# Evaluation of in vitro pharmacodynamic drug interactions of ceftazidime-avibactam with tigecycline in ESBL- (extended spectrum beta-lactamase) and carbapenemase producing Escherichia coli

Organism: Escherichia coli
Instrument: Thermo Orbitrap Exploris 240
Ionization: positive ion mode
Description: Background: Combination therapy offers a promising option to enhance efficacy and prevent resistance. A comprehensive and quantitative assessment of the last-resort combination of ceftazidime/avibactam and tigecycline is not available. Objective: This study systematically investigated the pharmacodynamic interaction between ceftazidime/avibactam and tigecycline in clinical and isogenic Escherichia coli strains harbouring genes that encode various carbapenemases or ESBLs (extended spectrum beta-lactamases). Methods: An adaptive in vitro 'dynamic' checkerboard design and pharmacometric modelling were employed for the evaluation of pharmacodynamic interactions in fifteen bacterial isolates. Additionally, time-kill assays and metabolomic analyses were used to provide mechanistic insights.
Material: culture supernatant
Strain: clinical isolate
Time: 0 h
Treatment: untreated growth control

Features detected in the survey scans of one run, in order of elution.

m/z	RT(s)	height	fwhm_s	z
311.160	93	1.7e6	4	-
294.181	93	1.6e6	4	-
359.160	93	1.6e6	3	-
312.191	93	1.5e6	4	1
370.233	93	1.4e6	5	-
372.249	93	1.2e6	4	-
181.133	93	1.2e6	4	-
402.238	93	1.2e6	4	-
239.139	93	1.1e6	10	-
397.212	93	1.0e6	4	-
349.212	93	9.4e5	5	-
428.275	93	9.3e5	4	-
167.081	93	8.3e5	5	-
167.118	93	8.1e5	6	-
277.154	93	7.9e5	4	-
384.249	93	7.9e5	4	-
269.186	93	7.3e5	5	-
362.207	93	6.9e5	4	-
376.222	93	6.7e5	6	-
195.122	93	6.7e5	8	-
392.215	93	6.3e5	4	-
343.186	93	6.3e5	3	-
398.228	93	6.2e5	7	-
391.186	93	6.2e5	3	-
536.343	93	5.8e5	5	-
614.411	93	5.7e5	4	-
319.169	94	6.2e5	6	-
151.123	95	3.9e6	5	1
230.248	95	3.0e6	4	1
373.197	95	7.9e5	6	-
163.123	95	7.7e5	5	-
90.055	96	1.7e6	11	-
171.113	96	7.2e5	8	-
86.060	96	6.8e5	8	-
243.149	97	1.8e6	6	1
381.163	97	1.2e6	5	-
397.137	97	9.0e5	5	-
359.181	98	6.4e6	5	1
170.117	98	4.5e6	6	1
120.065	98	2.2e6	232	-
603.359	98	2.1e6	5	1
280.165	98	1.5e6	6	1
188.128	98	9.1e5	6	-
341.170	98	6.5e5	5	-
271.165	99	3.8e6	6	-
243.170	99	2.1e6	4	-
515.343	99	1.5e6	3	-
359.217	99	1.3e6	4	-
297.180	99	6.8e5	3	-
106.050	99	6.6e5	55	-
603.395	99	5.8e5	4	-
340.223	100	6.2e6	4	1
257.149	100	4.2e6	6	-
358.233	100	2.9e6	5	-
329.207	100	2.0e6	5	-
363.191	100	1.2e6	5	-
589.379	100	1.0e6	6	-
279.132	100	9.3e5	6	-
327.191	100	6.1e5	8	-
291.133	101	6.3e6	3	-
552.338	101	5.1e6	4	-
343.186	101	4.6e6	3	-
72.081	101	4.5e6	7	-
315.191	101	4.5e6	4	-
414.259	101	3.9e6	4	1
305.149	101	3.2e6	4	-
598.344	101	3.1e6	3	-
402.223	101	3.0e6	4	-
293.149	101	2.7e6	6	-
301.175	101	2.7e6	3	-
338.207	101	2.6e6	3	-
345.202	101	2.4e6	4	-
400.244	101	2.4e6	4	-
158.117	101	2.2e6	5	-
349.175	101	2.1e6	4	-
416.239	101	2.1e6	6	-
596.364	101	2.1e6	3	-
377.170	101	2.0e6	3	-
208.097	101	2.0e6	3	-
313.175	101	2.0e6	4	-
202.216	101	1.8e6	3	-
420.249	101	1.7e6	4	-
371.229	101	1.6e6	3	-
411.260	101	1.4e6	5	-
337.175	101	1.4e6	3	-
172.097	101	1.3e6	4	-
329.170	101	1.3e6	19	-
214.107	101	1.3e6	3	-
402.238	101	1.2e6	3	-
156.102	101	1.2e6	5	-
378.201	101	1.2e6	4	-
325.175	101	1.1e6	4	-
379.186	101	1.1e6	6	-
212.092	101	1.1e6	3	-
385.244	101	1.0e6	5	-
478.254	101	9.9e5	5	-
406.233	101	9.8e5	4	-
216.142	101	9.4e5	5	-
372.192	101	9.3e5	4	-
442.254	101	9.3e5	4	-
367.185	101	9.0e5	5	-
354.202	101	8.9e5	3	-
450.223	101	8.8e5	6	-
254.150	101	8.4e5	6	-
182.081	101	8.1e5	10	-
228.123	101	8.1e5	4	-
430.254	101	8.0e5	4	-
169.097	101	7.9e5	6	-
365.207	101	7.3e5	9	-
471.281	101	7.3e5	7	-
273.127	101	6.8e5	6	-
249.123	101	6.8e5	7	-
441.270	101	6.7e5	3	-
298.176	101	6.7e5	8	-
297.144	101	6.6e5	4	-
140.070	101	6.5e5	6	-
269.149	101	6.1e5	4	-
247.111	101	5.8e6	4	-
197.128	101	5.7e6	4	1
360.191	101	5.7e6	4	1
225.123	101	5.3e6	4	-
183.091	101	5.2e6	3	-
324.191	101	5.2e6	4	-
295.111	101	5.1e6	3	-
390.202	101	4.8e6	4	-
328.186	101	4.4e6	6	1
211.107	101	4.0e6	4	-
123.055	101	3.3e6	4	-
183.113	101	3.1e6	4	-
201.123	101	3.0e6	5	-
261.090	101	2.9e6	5	-
244.137	101	2.8e6	4	-
424.244	101	2.4e6	4	-
290.113	101	2.3e6	3	-
330.202	101	2.3e6	4	-
468.234	101	2.2e6	3	-
298.118	101	2.1e6	5	-
312.191	101	2.1e6	5	-
242.150	101	2.1e6	3	-
372.212	101	2.1e6	4	-
570.349	101	2.0e6	4	-
60.044	101	2.0e6	9	-
326.171	101	1.9e6	4	-
572.365	101	1.9e6	6	1
408.212	101	1.9e6	5	-
600.396	101	1.9e6	5	1
277.154	101	1.8e6	4	-
455.322	101	1.7e6	5	-
288.191	101	1.5e6	5	-
365.170	101	1.5e6	3	-
782.501	101	1.4e6	3	-
570.312	101	1.3e6	3	-
378.148	101	1.3e6	4	-
235.107	101	1.3e6	3	-
364.184	101	1.2e6	4	-
228.134	101	1.2e6	6	-
346.176	101	1.2e6	4	-
618.351	101	1.2e6	5	-
699.464	101	1.2e6	4	-
187.107	101	1.2e6	6	-
157.097	101	1.1e6	6	-
228.417	101	1.0e6	5	-
287.160	101	1.0e6	6	-
310.212	101	9.7e5	4	-
233.095	101	9.7e5	6	-
568.297	101	9.3e5	3	-
219.149	101	8.7e5	4	-
337.223	101	7.9e5	11	-
316.186	101	7.4e5	6	-
197.092	101	7.3e5	6	-
395.181	101	6.9e5	5	-
464.239	101	6.9e5	5	-
592.345	101	6.7e5	6	-
215.118	101	6.7e5	4	-
299.160	101	6.3e5	6	-
87.100	101	6.0e5	27	-
412.223	102	6.4e6	5	1
620.364	102	3.6e6	5	1
229.118	102	2.7e6	8	-
126.055	102	2.1e6	5	-
443.322	102	1.9e6	5	-
683.431	102	1.6e6	8	-
685.448	102	1.5e6	5	-
669.417	102	1.5e6	6	1
130.050	102	1.2e6	117	-
185.092	103	5.7e6	5	-
276.134	103	1.5e6	4	-
552.375	103	1.4e6	7	1
189.102	103	9.5e5	4	-
482.297	103	9.1e5	6	-
406.197	104	4.5e6	8	1
227.102	104	4.4e6	6	1
685.485	104	3.2e6	6	-
209.092	104	3.0e6	6	1
784.553	104	1.9e6	18	1
330.238	104	1.5e6	20	1
245.177	104	1.3e6	18	-
200.111	104	1.2e6	7	-
303.155	104	8.2e5	4	-
169.133	104	6.9e5	6	-
382.139	105	3.5e6	6	1
687.501	105	2.1e6	6	-
650.375	105	1.1e6	6	1
364.129	105	1.0e6	4	-
247.190	105	8.2e5	6	-
626.317	105	7.7e5	5	1
226.119	105	7.4e5	4	-
683.468	105	6.9e5	6	-
263.150	105	6.0e5	6	-
629.374	106	1.9e6	11	1
782.537	106	1.8e6	7	1
220.118	106	1.3e6	6	-
245.179	106	1.1e6	12	-
156.113	106	8.3e5	6	-
175.107	106	6.2e5	11	-
768.521	107	2.1e6	13	1
245.194	107	1.4e6	12	-
369.165	107	1.4e6	16	-
560.401	107	1.3e6	18	1
881.605	107	1.2e6	7	1
351.154	107	8.0e5	7	-
129.066	107	7.8e5	7	-
150.058	108	3.0e6	106	-
643.438	108	1.2e6	18	1
158.081	108	1.1e6	5	-
247.193	108	9.3e5	19	-
483.260	108	5.8e5	7	-
360.158	109	4.6e6	9	1
272.160	109	2.6e6	14	1
604.336	109	2.2e6	8	1
176.091	109	1.3e6	5	-
192.102	109	1.1e6	9	-
756.521	109	6.6e5	16	-
227.081	111	1.7e6	6	-
419.181	111	1.6e6	7	1
246.183	111	1.3e6	15	-
179.118	111	1.1e6	7	-
167.118	111	9.1e5	12	-
516.339	111	7.6e5	11	1
638.321	111	7.0e5	7	-
663.358	111	5.9e5	9	1
70.065	112	2.7e6	15	-
489.273	112	1.8e6	6	1
120.081	112	1.7e6	14	-
137.107	112	1.4e6	8	-
122.073	112	1.3e6	5	-
602.284	112	8.6e5	9	1
352.132	112	6.1e5	8	-
378.147	113	8.5e5	6	-
473.275	114	2.8e6	10	1
463.288	114	2.0e6	15	1
101.107	114	1.7e6	6	-
195.076	114	1.7e6	6	-
149.107	114	9.4e5	9	-
400.255	114	9.4e5	8	-
691.449	114	6.8e5	10	1
323.139	114	1.7e6	7	-
317.134	114	1.5e6	18	-
479.262	114	9.4e5	16	1
212.103	114	8.1e5	6	-
564.302	114	6.1e5	7	-
320.124	115	5.5e6	6	1
122.096	115	4.1e6	6	-
105.070	115	4.0e6	6	-
302.113	115	1.9e6	6	-
171.149	115	1.0e6	35	-
472.248	115	6.0e5	21	-
245.149	116	4.9e6	14	-
487.312	116	1.5e6	13	1
582.312	116	1.0e6	10	1
507.242	116	8.9e5	9	1
350.206	116	6.9e5	19	-
340.186	117	4.2e6	15	1
584.364	117	4.0e6	10	1
227.102	117	3.2e6	8	-
378.238	117	1.1e6	7	1
492.289	117	7.9e5	26	-
558.349	117	6.0e5	14	-
471.244	118	2.2e6	28	-
510.328	118	1.5e6	59	1
590.329	118	8.4e5	10	1
681.417	118	7.7e5	15	1
251.158	118	7.3e5	11	-
315.210	118	6.6e5	20	-
376.187	118	6.5e5	5	-
175.086	119	7.0e5	6	-
305.170	119	6.3e5	14	-
244.202	119	5.7e5	6	-
440.181	120	1.3e6	9	1
201.159	120	5.8e5	13	-
120.081	122	1.7e6	8	-
273.127	122	1.1e6	10	-
231.162	122	6.4e5	14	-
321.111	122	5.9e5	5	-
132.065	123	1.5e6	183	-
298.176	123	8.4e5	11	-
97.076	123	8.0e5	6	-
339.166	123	7.0e5	8	-
346.143	123	6.6e5	15	-
226.118	123	6.1e5	10	-
659.469	124	5.7e6	11	1
719.469	124	1.8e6	7	1
323.139	124	1.5e6	6	1
314.171	124	8.8e5	9	-
371.207	124	7.7e5	7	-
74.060	124	7.1e5	107	-
199.180	125	6.9e6	10	1
671.469	125	6.0e6	12	1
588.432	125	5.7e6	11	1
366.236	125	3.9e6	12	1
382.210	125	3.2e6	9	1
86.095	125	2.1e6	15	-
130.086	125	9.8e5	26	-
251.143	125	8.4e5	14	-
606.386	125	7.7e5	14	-
679.437	125	7.1e5	14	-
675.464	125	7.0e5	10	1
608.401	125	6.5e5	7	1
326.243	125	6.0e5	8	1
574.417	125	4.7e6	10	1
709.482	125	4.0e6	8	1
293.113	125	2.4e6	6	1
165.102	125	1.7e6	8	-
725.456	125	9.1e5	8	1
76.389	125	8.7e5	6	-
681.451	125	6.9e5	8	-
345.251	126	2.2e6	10	-
213.160	127	5.3e6	10	1
102.055	127	7.4e5	55	-
443.250	127	7.1e5	10	-
76.039	127	6.9e5	93	-
585.432	127	6.9e5	9	1
185.165	128	2.8e6	11	1
622.416	128	1.9e6	15	-
170.081	128	1.8e6	10	-
707.467	128	1.8e6	10	1
212.103	128	1.1e6	6	-
717.453	128	7.9e5	9	1
269.186	129	8.7e5	6	-
714.427	129	7.2e5	8	-
419.181	130	1.4e6	11	1
183.149	130	1.2e6	15	-
277.122	130	9.2e5	10	-
369.213	130	6.5e5	16	-
392.181	131	2.3e6	13	1
456.234	131	1.4e6	11	1
380.194	131	1.4e6	11	-
705.451	131	1.1e6	9	1
279.134	131	7.8e5	23	-
343.236	132	2.0e6	9	-
231.162	132	8.3e5	18	-
593.384	132	6.8e5	11	-
70.064	133	2.3e6	13	-
211.144	133	1.9e6	50	1
102.102	133	1.3e6	5	-
620.400	133	6.4e5	6	-
669.453	134	5.5e6	10	1
657.453	134	4.1e6	11	1
342.224	134	1.7e6	11	-
712.411	134	1.1e6	8	1
677.421	134	8.6e5	8	1
123.091	134	7.2e5	14	-
289.154	135	3.7e6	7	-
120.081	135	3.6e6	11	1
592.381	135	2.0e6	9	-
649.343	135	1.8e6	8	1
570.385	135	1.7e6	9	1
364.220	135	1.6e6	13	1
780.521	135	9.3e5	11	1
323.139	135	8.0e5	6	-
408.249	136	1.8e6	10	1
219.080	136	1.4e6	10	-
306.144	136	1.1e6	10	-
410.171	136	1.1e6	9	1
215.102	136	8.7e5	22	-
557.332	136	8.1e5	7	-
280.167	136	7.6e5	10	-
231.177	136	7.6e5	32	-
303.170	136	6.0e5	6	-
271.165	137	1.2e6	8	1
155.081	137	9.5e5	14	-
768.521	137	9.5e5	8	-
497.242	137	7.1e5	6	-
594.384	137	5.8e5	6	1
482.297	138	1.6e6	11	1
135.091	138	1.1e6	6	-
289.139	138	7.8e5	14	-
601.343	140	1.5e6	22	1
251.141	140	9.2e5	13	-
514.323	141	2.0e6	38	-
300.155	141	1.6e6	12	-
470.297	141	8.5e5	50	-
377.145	141	8.5e5	7	-
403.153	141	7.5e5	8	-
505.301	142	5.8e6	12	1
132.102	142	5.5e6	9	-
139.050	142	3.4e6	6	-
231.162	142	1.0e6	17	-
378.238	142	9.2e5	11	-
408.260	142	7.6e5	18	-
